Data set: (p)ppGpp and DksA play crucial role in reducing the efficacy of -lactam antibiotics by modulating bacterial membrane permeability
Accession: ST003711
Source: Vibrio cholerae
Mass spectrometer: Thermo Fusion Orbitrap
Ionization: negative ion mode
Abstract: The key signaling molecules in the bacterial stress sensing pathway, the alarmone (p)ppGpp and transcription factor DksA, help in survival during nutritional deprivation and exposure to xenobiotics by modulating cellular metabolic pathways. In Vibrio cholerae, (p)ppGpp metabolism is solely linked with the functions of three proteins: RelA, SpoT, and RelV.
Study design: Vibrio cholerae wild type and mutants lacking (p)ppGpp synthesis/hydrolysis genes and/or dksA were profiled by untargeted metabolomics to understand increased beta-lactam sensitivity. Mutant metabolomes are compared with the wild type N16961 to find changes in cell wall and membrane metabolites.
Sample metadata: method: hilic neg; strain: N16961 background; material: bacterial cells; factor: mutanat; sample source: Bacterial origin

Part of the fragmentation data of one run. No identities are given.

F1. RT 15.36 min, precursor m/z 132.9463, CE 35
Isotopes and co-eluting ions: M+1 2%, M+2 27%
strong (>30%): 59.0135
medium (5-30%): 55.2538 59.2701 60.9869 65.3081 66.6919 67.5768 122.5408

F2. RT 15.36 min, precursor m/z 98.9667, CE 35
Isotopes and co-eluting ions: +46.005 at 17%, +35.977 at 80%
strong (>30%): 59.0135 60.9926
medium (5-30%): 86.2166 93.8354 93.8999

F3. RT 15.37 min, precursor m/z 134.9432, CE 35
strong (>30%): 59.0133 60.9926 78.0219 107.0356

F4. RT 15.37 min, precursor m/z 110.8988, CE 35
strong (>30%): 74.9558 95.9755 108.9499

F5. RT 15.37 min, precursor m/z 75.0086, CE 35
strong (>30%): 55.1642 55.8818 57.6845 69.5338 69.7420 75.0082

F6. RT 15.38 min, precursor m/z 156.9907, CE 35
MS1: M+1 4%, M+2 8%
strong (>30%): 59.0135

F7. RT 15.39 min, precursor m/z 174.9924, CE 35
strong (>30%): 59.0135
medium (5-30%): 59.9876 83.9283 132.9814

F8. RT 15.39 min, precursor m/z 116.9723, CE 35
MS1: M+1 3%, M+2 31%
strong (>30%): 53.5487 54.3394 57.1255 59.0133 64.2826 69.3005 69.5770 73.0290 89.6507 102.8309 107.1120

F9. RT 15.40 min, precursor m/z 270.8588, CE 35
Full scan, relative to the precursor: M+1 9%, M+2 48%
strong (>30%): 110.1419 120.1481 235.7685 259.7373

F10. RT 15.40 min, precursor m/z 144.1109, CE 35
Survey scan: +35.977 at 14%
strong (>30%): 50.8598 51.4882 52.8169 53.6963 55.5987 56.5971 59.0134 61.9879 73.4806 99.3001 107.6249

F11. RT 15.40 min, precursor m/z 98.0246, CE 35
strong (>30%): 52.1729 64.1922 65.0754 70.6313 72.8315 85.4067 95.1995

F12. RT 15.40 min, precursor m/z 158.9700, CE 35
strong (>30%): 59.0135
weak (<5%): 61.0178

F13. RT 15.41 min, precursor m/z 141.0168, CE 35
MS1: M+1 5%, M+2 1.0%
strong (>30%): 59.0135

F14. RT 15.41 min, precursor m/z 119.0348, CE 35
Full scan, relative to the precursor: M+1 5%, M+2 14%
strong (>30%): 59.0135

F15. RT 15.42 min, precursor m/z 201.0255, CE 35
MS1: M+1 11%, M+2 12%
strong (>30%): 59.0135
medium (5-30%): 65.0233 182.1007 197.1235

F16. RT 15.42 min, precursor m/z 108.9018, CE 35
strong (>30%): 62.2002 63.3633 66.4377 70.3708 85.1178

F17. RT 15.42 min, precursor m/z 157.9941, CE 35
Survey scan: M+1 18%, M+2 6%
strong (>30%): 59.0135
medium (5-30%): 60.0168

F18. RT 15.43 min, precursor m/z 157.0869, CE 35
strong (>30%): 59.0135

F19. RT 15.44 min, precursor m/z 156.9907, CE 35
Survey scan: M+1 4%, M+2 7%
strong (>30%): 59.0135

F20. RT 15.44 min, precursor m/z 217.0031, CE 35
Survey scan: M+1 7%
strong (>30%): 59.0135
medium (5-30%): 115.9649 174.9921 217.0022
weak (<5%): 109.0134

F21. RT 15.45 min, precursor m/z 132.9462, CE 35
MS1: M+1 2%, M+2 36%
strong (>30%): 59.0135
medium (5-30%): 52.0573 55.9100 92.1089 111.9131 113.0806

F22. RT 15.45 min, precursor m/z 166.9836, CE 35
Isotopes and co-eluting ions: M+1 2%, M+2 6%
strong (>30%): 120.9414 138.9518 148.9725 166.9833
medium (5-30%): 123.1650

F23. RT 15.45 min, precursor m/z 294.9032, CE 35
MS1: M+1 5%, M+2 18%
strong (>30%): 59.0135
medium (5-30%): 69.0613 94.0015 181.8437 185.8411 246.0797

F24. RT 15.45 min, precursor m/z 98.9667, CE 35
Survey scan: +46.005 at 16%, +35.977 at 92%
strong (>30%): 59.0134 60.9926
medium (5-30%): 52.7630 58.2916 68.1648 71.0837 75.7234 87.6755

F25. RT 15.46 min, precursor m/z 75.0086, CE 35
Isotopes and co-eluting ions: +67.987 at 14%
strong (>30%): 56.1241 75.0084

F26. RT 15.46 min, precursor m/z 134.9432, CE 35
strong (>30%): 59.0134 77.0744 99.9251 119.0570

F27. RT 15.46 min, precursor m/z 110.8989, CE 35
strong (>30%): 52.0931 57.3538 66.4694 75.0148 78.0241 101.3137 102.6016

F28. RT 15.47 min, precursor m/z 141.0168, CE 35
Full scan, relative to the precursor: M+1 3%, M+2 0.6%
strong (>30%): 59.0135

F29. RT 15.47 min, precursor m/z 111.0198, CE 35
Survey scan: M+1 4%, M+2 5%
strong (>30%): 58.6994 75.5861 75.9727 88.4506 111.0193

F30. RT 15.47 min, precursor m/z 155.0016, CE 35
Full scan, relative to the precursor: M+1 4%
strong (>30%): 59.0135

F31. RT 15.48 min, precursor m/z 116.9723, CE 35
strong (>30%): 59.0134 63.0642 73.0290 93.8637
medium (5-30%): 74.9734

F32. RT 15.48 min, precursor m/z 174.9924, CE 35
strong (>30%): 59.0133
medium (5-30%): 73.9949 82.0599 95.1246 138.1599 139.8505

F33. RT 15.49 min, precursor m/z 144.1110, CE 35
strong (>30%): 59.0134 61.9879 70.9786 71.9308 102.9605 113.9326 123.1123

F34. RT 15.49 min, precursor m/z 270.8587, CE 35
strong (>30%): 59.0134 105.0804 112.9686 124.0099 129.9911 186.8029 219.9774

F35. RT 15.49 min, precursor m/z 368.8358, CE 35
strong (>30%): 108.0444 132.8877 132.9458 185.9904 346.3677 364.0081

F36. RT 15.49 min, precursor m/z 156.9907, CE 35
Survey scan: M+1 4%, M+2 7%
strong (>30%): 59.0135

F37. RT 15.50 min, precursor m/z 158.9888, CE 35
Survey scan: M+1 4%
strong (>30%): 59.0135
weak (<5%): 61.0176

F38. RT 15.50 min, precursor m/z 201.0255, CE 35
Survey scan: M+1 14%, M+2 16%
strong (>30%): 59.0135
medium (5-30%): 50.3535 50.5943 53.8638 56.2753 57.4074 62.4405 77.7583 79.5323 159.0135 166.8579 173.5536

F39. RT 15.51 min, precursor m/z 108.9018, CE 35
strong (>30%): 67.0298 75.0810 89.0847 96.8836

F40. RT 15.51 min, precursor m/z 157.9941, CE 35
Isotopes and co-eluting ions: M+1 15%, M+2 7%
strong (>30%): 59.0135
medium (5-30%): 60.0168

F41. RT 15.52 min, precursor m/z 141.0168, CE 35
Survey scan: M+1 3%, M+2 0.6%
strong (>30%): 59.0135

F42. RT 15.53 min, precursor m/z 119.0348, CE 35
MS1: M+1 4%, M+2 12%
strong (>30%): 59.0135

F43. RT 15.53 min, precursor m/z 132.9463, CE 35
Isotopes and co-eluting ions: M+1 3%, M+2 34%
strong (>30%): 59.0135
medium (5-30%): 59.0800 66.9296 105.0689 124.0723

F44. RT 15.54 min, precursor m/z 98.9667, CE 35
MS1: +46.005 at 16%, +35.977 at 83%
strong (>30%): 60.9926
medium (5-30%): 55.4285 55.8595 72.0169 74.4079 76.5416 88.8234

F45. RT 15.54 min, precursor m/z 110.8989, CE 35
strong (>30%): 52.7459 53.1132 56.1248 63.5658 81.1249 86.4304

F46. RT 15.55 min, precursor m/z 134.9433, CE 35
strong (>30%): 59.0134 59.8999 89.9385 93.0051 110.8513

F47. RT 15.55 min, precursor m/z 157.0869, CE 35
strong (>30%): 59.0135

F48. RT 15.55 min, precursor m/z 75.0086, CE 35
strong (>30%): 51.1557 54.0488 54.3833 54.8421 61.3058 75.0082

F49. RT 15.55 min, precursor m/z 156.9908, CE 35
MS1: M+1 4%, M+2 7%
strong (>30%): 59.0135

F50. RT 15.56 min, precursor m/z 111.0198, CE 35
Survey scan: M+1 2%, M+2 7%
strong (>30%): 51.0763 53.2341 63.1921 75.1974 78.2837 80.4890 85.1082 100.2397 111.0196

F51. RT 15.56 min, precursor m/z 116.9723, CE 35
strong (>30%): 59.0133 73.0291 98.8964 99.9254 112.0254

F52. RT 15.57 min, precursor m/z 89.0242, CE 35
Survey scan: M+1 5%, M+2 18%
strong (>30%): 53.5540 53.6076 58.6359 64.2820 74.1520 79.8357 85.1528 85.4785 89.0240

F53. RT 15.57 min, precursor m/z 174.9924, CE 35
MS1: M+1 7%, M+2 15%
strong (>30%): 59.0135
medium (5-30%): 59.0148 66.3141 66.5976 120.7224 125.5374 132.9812 137.4369

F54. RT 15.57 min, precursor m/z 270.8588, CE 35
strong (>30%): 59.0135 70.9745 242.7909 256.0000

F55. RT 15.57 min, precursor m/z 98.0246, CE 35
strong (>30%): 51.8131 56.2849 59.9012 71.5220 73.2545 93.5660

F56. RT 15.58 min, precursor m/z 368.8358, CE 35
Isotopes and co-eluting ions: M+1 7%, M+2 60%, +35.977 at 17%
strong (>30%): 59.0134 132.9456 141.0160 243.0651

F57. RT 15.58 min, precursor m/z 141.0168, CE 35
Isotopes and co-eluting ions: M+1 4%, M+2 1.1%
strong (>30%): 59.0135

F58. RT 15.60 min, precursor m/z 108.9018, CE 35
strong (>30%): 54.5781 56.3745 81.3846 82.0774 93.3991 96.2394 100.6217 105.2327

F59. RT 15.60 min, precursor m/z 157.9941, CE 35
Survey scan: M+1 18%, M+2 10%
strong (>30%): 59.0135
medium (5-30%): 60.0169

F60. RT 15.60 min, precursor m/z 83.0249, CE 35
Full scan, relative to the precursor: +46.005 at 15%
strong (>30%): 61.0375 61.0795 62.0108 68.0189 83.0248
